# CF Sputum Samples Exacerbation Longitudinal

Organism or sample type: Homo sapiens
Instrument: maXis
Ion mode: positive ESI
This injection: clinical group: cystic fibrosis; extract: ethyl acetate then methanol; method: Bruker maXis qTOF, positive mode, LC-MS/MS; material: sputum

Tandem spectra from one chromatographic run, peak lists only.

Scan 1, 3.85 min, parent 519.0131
498.496/100
424.489/76
222.127/69
442.489/60
463.821/51
499.495/49
451.497/49
181.106/48
386.989/47
414.393/47
132.109/46
503.698/46
263.142/46
402.132/45
424.652/44
421.043/42
224.157/42
295.705/42
227.181/41
387.047/40
413.231/40
404.494/40

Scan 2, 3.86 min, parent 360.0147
302.887/100
338.919/77
315.962/62
260.928/60
294.871/58
269.921/56
198.092/55
204.106/55
188.076/53
256.073/53
271.867/53
291.127/53
136.075/52
289.909/52
231.105/52
263.919/52
199.962/51
325.152/51
348.149/51
269.104/49
306.162/49
102.055/48

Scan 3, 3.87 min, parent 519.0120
498.491/100
424.482/95
507.498/58
451.494/48
386.475/46
442.493/45
365.691/41
496.222/39
215.140/38
430.773/36
239.155/36
396.679/36
438.855/36
159.096/35
442.986/35
423.501/34
426.755/34
402.168/34
470.833/33
395.990/32
508.008/32
284.143/31

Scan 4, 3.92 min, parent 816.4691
816.465/100
614.329/69
410.242/58
501.254/57
615.329/55
428.263/49
596.329/39
709.402/32
272.180/31
616.339/31
586.343/29
699.428/28
727.418/27
215.138/26
465.252/26
484.294/25
798.490/25
372.239/25
579.626/24
695.685/24
183.081/24
203.137/24

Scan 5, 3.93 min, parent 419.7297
159.093/100
120.083/64
400.828/56
305.859/55
342.085/47
103.061/45
405.211/45
299.902/44
324.907/44
269.927/41
284.744/41
342.888/41
353.195/41
366.810/41
315.117/41
357.178/41
345.081/40
116.080/39
272.194/39
313.208/39
353.823/38
360.125/38

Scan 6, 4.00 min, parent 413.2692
316.849/100
372.884/65
370.886/64
313.201/58
336.858/53
250.184/49
223.880/44
222.928/43
283.202/43
388.949/43
179.103/42
330.357/42
332.870/41
334.905/40
274.900/40
331.874/40
371.882/40
374.354/39
233.164/38
260.917/38
330.212/38
332.078/38

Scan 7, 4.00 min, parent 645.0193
645.020/100
590.849/34
117.088/33
305.188/32
558.289/32
561.822/32
440.701/32
546.116/30
229.131/29
345.151/29
490.828/27
491.701/27
517.345/27
585.805/27
530.867/26
444.230/26
182.085/25
213.140/25
253.142/25
318.173/25
500.255/25
594.371/25

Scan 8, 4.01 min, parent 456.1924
377.673/100
407.156/54
456.193/51
320.158/44
447.190/42
350.113/38
413.278/35
433.193/32
360.384/31
325.873/28
433.702/28
328.156/27
213.158/26
336.141/26
378.671/26
321.155/26
384.659/26
389.860/26
346.139/24
414.272/24
406.666/24
383.173/24

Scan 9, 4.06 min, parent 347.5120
159.117/100
320.143/94
334.144/93
202.002/92
239.783/89
333.145/89
110.108/85
263.886/85
324.394/85
290.905/77
306.145/77
293.868/76
193.002/74
316.956/73
325.139/73
269.923/72
257.917/70
312.371/70
127.087/69
248.945/69
326.660/68
264.106/67

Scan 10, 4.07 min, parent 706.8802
644.018/100
706.884/82
549.344/60
595.041/60
581.770/57
547.326/55
566.790/55
229.149/54
559.790/52
614.337/52
215.137/49
226.122/48
556.786/48
244.127/47
661.574/47
683.841/45
550.982/44
628.835/44
412.248/44
602.936/44
693.529/44
189.129/42

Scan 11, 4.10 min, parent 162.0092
124.980/100
97.962/67
88.954/66
106.963/42
120.085/41
115.975/36
117.931/35
115.060/34
133.978/34
154.989/34
142.990/34
138.955/33
116.999/32
132.939/32
107.070/31
154.962/31
116.065/30
136.970/30
134.945/29
101.949/28
135.111/28
130.009/26

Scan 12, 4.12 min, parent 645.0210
129.103/100
561.713/75
387.216/73
212.113/72
317.183/72
445.864/72
252.177/71
635.284/71
120.085/70
302.911/70
539.181/70
539.338/70
249.137/68
423.059/68
589.254/65
197.093/64
155.081/63
352.690/63
211.149/62
376.231/62
227.177/61
130.077/59

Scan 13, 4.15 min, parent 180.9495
176.982/100
116.933/97
132.991/62
121.957/60
134.940/57
127.936/53
156.972/53
152.952/48
168.927/48
112.949/43
121.031/43
100.937/40
120.952/40
142.986/39
144.927/39
154.981/39
122.951/38
127.006/38
158.974/37
142.958/32
116.950/29
114.950/22

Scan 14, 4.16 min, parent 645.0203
422.154/100
350.704/75
472.857/74
120.083/70
307.152/70
292.095/67
338.180/67
536.813/67
459.080/66
473.263/65
423.812/64
489.678/64
322.177/61
223.157/60
466.263/59
136.083/58
130.065/57
591.372/57
91.056/55
170.048/54
588.244/53
249.165/51

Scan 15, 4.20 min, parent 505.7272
505.727/100
456.191/38
456.703/31
427.211/30
312.677/27
120.082/24
370.880/24
354.681/23
369.690/22
488.160/21
241.086/21
429.225/20
143.115/19
352.925/19
329.392/18
130.049/18
158.049/18
433.193/18
484.228/18
317.166/18
320.157/18
377.932/17

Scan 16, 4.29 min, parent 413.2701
352.876/100
316.853/71
334.865/71
371.887/53
301.151/52
368.889/49
370.394/49
189.022/49
313.843/47
286.891/46
325.388/44
207.120/43
350.879/43
351.708/42
320.877/42
256.885/41
354.947/41
260.911/40
372.888/39
388.862/38
120.080/37
362.027/37

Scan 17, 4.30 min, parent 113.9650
97.989/100
113.967/54
110.976/40
97.936/27
98.050/5

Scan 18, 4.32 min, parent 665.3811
428.295/100
404.190/86
209.095/67
486.446/63
201.128/62
449.244/61
171.111/60
622.691/58
143.127/56
260.211/55
419.228/55
521.886/54
591.379/54
409.265/52
292.167/51
120.080/50
296.866/50
336.740/50
128.107/49
431.190/49
173.130/48
375.900/48

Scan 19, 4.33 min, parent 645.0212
452.782/100
495.947/93
506.834/92
427.841/89
436.845/88
478.817/86
171.077/77
480.966/76
399.169/74
418.210/74
569.271/74
591.246/74
494.255/73
502.198/73
183.150/72
406.306/72
570.806/70
473.731/69
584.822/68
229.161/66
533.829/66
333.163/65

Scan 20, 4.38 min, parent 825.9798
825.976/100
734.386/95
649.797/60
647.557/57
725.820/57
692.717/56
129.102/54
209.072/52
767.896/48
417.697/48
130.063/47
394.716/47
438.245/46
566.070/46
673.844/46
609.886/45
115.089/44
258.150/43
458.244/43
264.174/43
491.221/43
171.108/42

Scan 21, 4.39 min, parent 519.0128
451.500/100
498.500/80
442.491/44
480.500/40
445.969/31
424.472/30
318.113/30
366.875/29
427.331/29
182.088/29
453.837/29
404.995/29
507.512/28
442.378/28
493.181/26
401.454/26
450.435/26
333.981/25
442.793/24
448.856/24
338.938/24
399.189/24

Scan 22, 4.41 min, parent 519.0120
451.999/100
507.497/92
412.006/88
95.010/76
363.339/76
381.185/74
442.489/72
130.049/69
439.945/69
294.164/68
480.477/68
500.670/68
372.881/66
424.489/66
451.499/64
498.501/62
400.880/61
431.827/61
461.821/60
407.052/59
444.663/59
458.491/58

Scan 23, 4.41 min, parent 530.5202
507.514/100
442.487/68
498.500/63
480.508/55
435.843/54
446.814/53
439.854/50
507.784/47
416.494/47
428.867/47
527.991/46
353.801/45
120.080/44
367.379/44
508.493/44
200.142/43
419.823/43
451.487/42
455.819/41
329.186/40
488.503/40
404.855/39

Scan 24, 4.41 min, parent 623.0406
623.041/100
540.014/54
478.002/38
558.025/25
157.060/20
168.176/18
475.993/17
315.205/17
498.805/17
555.880/17
238.860/16
257.927/16
451.783/16
120.080/15
292.929/15
621.520/15
129.111/14
265.129/14
341.254/14
476.373/14
335.131/14
267.110/14

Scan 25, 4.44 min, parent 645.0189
490.123/100
502.823/89
552.263/88
320.652/86
522.768/84
500.972/82
530.354/82
302.967/80
603.943/75
365.208/74
274.093/71
472.229/71
458.355/68
246.099/67
380.249/66
498.223/66
582.793/66
120.080/64
199.180/62
182.098/59
434.851/59
118.087/58

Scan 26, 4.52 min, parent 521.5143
498.493/100
451.502/93
395.483/86
424.483/76
442.491/69
507.505/68
442.994/66
480.494/60
499.002/43
471.499/39
489.502/38
368.992/37
312.969/36
403.339/36
420.390/36
487.325/36
311.871/35
397.818/35
516.530/34
453.502/34
488.490/33
438.848/33

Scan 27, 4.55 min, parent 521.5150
507.507/100
498.495/83
480.485/58
508.008/52
489.493/49
455.522/39
481.006/38
443.491/38
478.961/37
395.982/36
442.488/36
513.310/36
433.483/35
452.017/32
442.986/32
481.482/31
475.813/30
508.522/30
509.467/30
323.907/30
441.257/30
372.904/29

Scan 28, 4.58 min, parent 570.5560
498.491/100
507.510/89
491.163/73
355.195/64
468.823/60
519.012/57
187.087/55
458.811/53
170.962/52
442.491/52
395.471/50
438.907/50
199.104/49
245.138/48
520.500/48
230.081/47
433.851/47
420.839/46
431.847/46
379.842/45
436.854/45
512.909/45

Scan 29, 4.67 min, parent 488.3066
488.302/100
413.271/48
294.906/31
253.915/22
355.799/21
420.337/21
238.952/21
369.893/19
372.423/19
318.915/19
399.057/19
330.924/19
134.088/18
435.810/18
446.879/18
363.088/18
414.790/18
470.311/17
286.854/17
276.899/17
297.937/17
312.916/17

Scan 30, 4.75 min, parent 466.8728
352.886/100
368.898/50
331.400/48
341.246/47
302.865/43
386.973/42
444.193/41
336.904/41
125.104/40
351.913/40
374.893/40
350.876/39
423.206/39
255.949/38
350.805/38
243.136/37
250.902/37
408.008/37
165.048/34
360.371/34
312.357/34
359.876/33

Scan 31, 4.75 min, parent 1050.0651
129.053/100
880.837/43
949.035/33
130.056/32
189.121/30
900.245/28
1005.970/27
859.112/26
171.119/25
343.198/25
541.267/25
648.733/25
944.980/24
130.156/23
257.119/23
292.092/23
300.122/23
985.746/22
944.210/21
261.091/20
472.199/19
1004.832/19

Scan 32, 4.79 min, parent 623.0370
623.038/100
540.016/68
558.023/48
477.996/33
268.944/33
620.850/29
243.940/27
367.379/27
147.044/26
270.988/25
320.032/25
404.923/24
126.092/23
415.990/23
557.312/23
203.061/23
447.294/22
602.070/22
517.893/21
175.151/21
209.086/21
541.020/21

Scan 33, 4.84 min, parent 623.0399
623.040/100
540.024/41
378.857/21
364.835/20
439.795/17
455.849/16
455.997/15
107.961/13
461.821/13
478.006/13
351.958/13
494.862/13
458.781/12
335.127/12
498.299/12
136.080/12
493.336/12
459.818/11
488.820/11
458.845/11
402.069/11
351.864/11

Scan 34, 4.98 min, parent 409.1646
352.886/100
370.880/85
368.876/70
368.910/64
394.866/64
350.880/61
260.917/55
246.883/53
334.869/52
251.082/48
158.926/47
124.953/45
321.219/45
109.103/45
233.906/45
315.979/45
240.897/44
136.940/43
211.114/43
178.999/42
316.953/42
274.943/39

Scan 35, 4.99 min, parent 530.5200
498.519/100
480.504/75
499.001/62
406.904/58
344.925/55
438.036/47
399.328/46
428.841/45
387.478/45
416.218/45
416.494/42
519.013/42
454.384/42
384.452/41
353.135/40
442.516/40
507.820/40
381.123/39
436.018/39
460.040/39
472.502/38
510.501/38

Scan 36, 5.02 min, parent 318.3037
150.116/100
318.306/71
114.092/57
132.104/51
274.276/49
242.251/39
256.267/33
275.284/31
278.911/27
276.930/24
192.127/24
231.895/24
270.903/23
158.928/22
133.107/22
194.921/22
267.920/22
275.914/21
203.001/21
208.918/21
250.959/21
248.950/21

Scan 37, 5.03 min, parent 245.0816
221.929/100
133.026/75
203.924/67
140.961/65
215.024/65
164.927/64
218.950/62
176.896/57
218.897/51
97.993/44
195.972/44
206.933/44
241.135/43
141.181/41
156.950/40
183.037/39
114.957/37
171.929/36
136.970/35
160.992/31
196.909/30
124.969/28

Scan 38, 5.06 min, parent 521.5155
498.495/100
451.497/53
507.503/47
395.486/31
507.990/25
442.487/24
480.478/22
424.474/21
480.971/17
442.990/17
473.502/17
424.994/16
394.866/16
518.699/16
397.989/15
408.805/15
386.992/14
499.009/14
358.882/14
426.196/13
508.022/13
268.872/13

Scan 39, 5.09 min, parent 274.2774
274.274/100
256.263/42
106.087/35
230.935/35
134.943/34
257.265/32
234.957/31
216.942/29
212.918/25
231.941/23
270.929/23
222.979/21
198.930/21
128.076/20
210.955/20
103.096/19
257.288/19
194.915/18
152.955/18
102.089/17
136.978/17
218.941/17

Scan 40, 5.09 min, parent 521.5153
498.496/100
507.521/99
424.478/87
395.480/76
442.494/57
353.277/51
480.491/49
400.323/47
498.988/45
447.369/44
264.990/42
460.501/42
301.925/42
456.465/42
416.847/39
313.346/38
461.826/38
442.140/38
468.840/38
408.016/37
423.341/37
489.982/37

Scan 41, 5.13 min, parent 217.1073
200.949/100
168.928/55
119.965/51
174.972/48
120.935/47
128.984/47
136.938/47
193.957/47
206.064/46
176.987/45
116.935/44
181.992/44
198.003/44
182.943/44
199.995/43
192.954/42
115.981/41
154.952/41
168.988/41
134.949/41
155.928/40
176.952/40

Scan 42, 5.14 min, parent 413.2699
370.887/100
352.878/76
274.900/46
332.868/45
388.904/38
330.411/32
256.921/31
329.901/30
334.370/29
305.838/29
165.086/29
276.980/29
334.866/26
342.844/26
192.030/26
295.038/26
232.930/25
353.861/25
368.348/25
256.897/25
281.914/24
327.884/24

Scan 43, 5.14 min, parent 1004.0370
943.997/100
944.986/48
427.215/25
845.424/24
507.860/22
681.366/21
897.989/20
762.671/20
929.912/19
457.261/19
249.124/18
855.139/18
430.294/17
475.843/17
817.672/17
833.299/16
925.644/16
946.021/16
885.616/15
576.268/14
780.288/14
942.902/12

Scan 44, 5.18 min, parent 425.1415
320.891/100
303.861/66
133.085/63
375.880/61
273.888/60
390.379/57
320.346/56
258.893/55
316.850/55
321.851/55
313.240/53
128.998/53
318.883/51
314.213/50
358.077/49
328.374/48
314.372/47
360.862/47
158.926/46
254.080/46
367.257/46
247.985/45

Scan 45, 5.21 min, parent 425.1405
331.235/100
313.221/84
360.858/84
194.909/66
372.823/63
339.227/59
389.361/57
286.918/57
368.371/57
225.118/53
397.350/53
299.912/51
350.835/49
328.915/47
224.912/46
251.912/45
327.844/45
335.127/45
327.880/44
105.071/43
300.926/43
339.121/43

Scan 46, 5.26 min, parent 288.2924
106.088/100
199.925/37
194.914/36
199.214/33
262.953/33
230.928/31
152.951/30
216.999/28
166.937/28
185.908/27
129.105/26
229.915/25
231.011/24
244.920/24
212.951/23
168.928/23
156.893/22
204.931/22
198.916/21
280.952/21
165.014/20
116.999/20

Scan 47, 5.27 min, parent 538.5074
442.495/100
451.487/86
373.077/79
377.831/64
357.133/60
168.985/58
395.990/54
407.002/54
432.476/54
299.902/53
404.803/53
189.107/52
458.496/52
283.151/50
405.011/50
424.480/49
281.186/46
184.075/46
488.490/46
388.988/45
445.490/44
403.794/43

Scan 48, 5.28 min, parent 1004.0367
944.000/100
601.823/28
945.020/26
127.044/26
782.780/26
221.105/24
478.321/24
136.078/23
857.707/22
274.096/21
132.102/21
230.120/21
871.077/21
914.567/19
670.063/19
969.462/19
168.068/18
413.263/17
211.146/16
877.650/16
343.249/15
944.577/15

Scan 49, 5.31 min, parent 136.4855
121.087/100
124.975/46
116.931/42
134.943/29
107.961/27
91.058/23
125.051/23
115.970/22
133.983/22
88.954/21
98.959/19
97.958/18
106.967/18
128.983/17
96.082/17
106.066/15
130.952/15
118.074/13
120.943/10
134.982/8
104.007/4
132.973/4

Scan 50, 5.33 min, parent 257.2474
234.949/100
236.951/93
218.940/86
158.931/75
235.937/71
254.965/57
198.928/57
164.949/46
211.956/45
200.945/42
88.958/41
133.069/39
140.920/38
222.937/36
119.086/35
147.048/35
236.901/35
179.895/34
200.920/34
209.968/33
252.951/33
160.988/33

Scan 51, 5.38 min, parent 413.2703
334.873/100
306.908/99
370.891/93
316.852/85
352.871/52
354.988/51
274.867/48
332.870/48
321.879/44
123.124/42
203.123/42
330.885/42
279.899/41
299.196/41
388.898/41
392.935/41
295.910/40
186.997/38
256.892/38
300.916/38
314.887/38
336.871/37

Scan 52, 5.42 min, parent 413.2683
119.087/100
370.886/59
292.905/59
256.881/29
351.704/28
368.888/27
117.072/26
318.866/25
334.891/25
393.195/25
327.347/24
314.853/24
304.725/23
254.925/22
332.861/22
109.101/21
263.861/21
104.064/20
274.893/20
357.833/20
328.930/19
309.287/19

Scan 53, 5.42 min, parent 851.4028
437.197/100
668.755/29
808.018/24
123.082/23
439.219/22
808.056/21
624.679/20
702.658/19
242.187/19
438.199/19
218.105/19
330.165/18
475.235/17
219.123/17
546.312/17
159.091/16
759.882/16
744.751/16
400.725/15
519.311/15
541.253/15
728.729/15

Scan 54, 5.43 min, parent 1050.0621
129.053/100
1045.600/38
638.373/33
130.065/30
599.262/30
836.951/30
775.764/29
867.298/29
897.596/29
138.058/25
925.178/25
187.109/25
885.574/25
924.682/24
132.911/23
325.126/23
818.702/22
944.008/22
632.343/21
826.190/21
136.075/20
1005.956/20

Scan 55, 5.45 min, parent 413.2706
316.852/100
352.878/84
119.088/77
332.868/65
370.885/58
171.066/55
264.883/54
334.864/53
299.954/51
272.031/50
308.909/47
111.083/46
298.057/45
116.003/44
190.928/44
292.882/44
311.885/44
105.073/43
297.889/42
230.932/41
351.881/40
353.885/40

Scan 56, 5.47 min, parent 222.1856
140.963/100
122.949/70
134.942/67
116.932/60
158.973/60
101.949/34
138.962/34
170.966/34
197.001/32
152.959/31
98.987/30
136.936/30
156.975/30
178.927/29
164.923/29
176.979/29
150.981/28
162.095/28
169.091/27
141.962/26
194.912/26
168.965/25

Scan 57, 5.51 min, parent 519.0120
480.498/100
442.487/82
404.498/60
442.990/55
481.006/55
441.826/53
451.493/52
489.999/50
418.352/47
507.502/47
433.471/46
392.414/45
462.870/45
489.493/43
339.917/43
188.986/42
508.011/41
331.353/39
434.507/39
470.989/38
184.075/38
395.978/38

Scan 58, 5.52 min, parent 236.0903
134.944/100
216.943/54
191.945/48
201.948/48
128.926/45
108.056/43
229.942/43
155.922/42
154.991/41
134.961/41
156.975/39
197.057/39
88.954/37
173.934/37
192.961/37
186.921/37
198.922/36
153.957/35
200.951/34
219.941/32
200.927/32
168.913/31

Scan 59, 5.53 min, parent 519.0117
507.506/100
184.075/76
451.488/73
489.475/65
385.850/57
392.193/56
442.487/56
423.484/48
467.820/47
480.485/47
399.022/45
433.466/45
499.003/45
517.345/43
424.478/43
336.897/42
460.505/41
355.859/41
510.011/41
450.485/40
492.841/39
456.801/37

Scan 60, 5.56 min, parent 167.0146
116.933/100
132.950/56
160.911/55
104.060/54
149.065/52
115.923/52
97.960/49
111.041/49
134.938/47
136.110/46
144.985/39
121.027/37
97.997/33
135.107/33
125.889/16
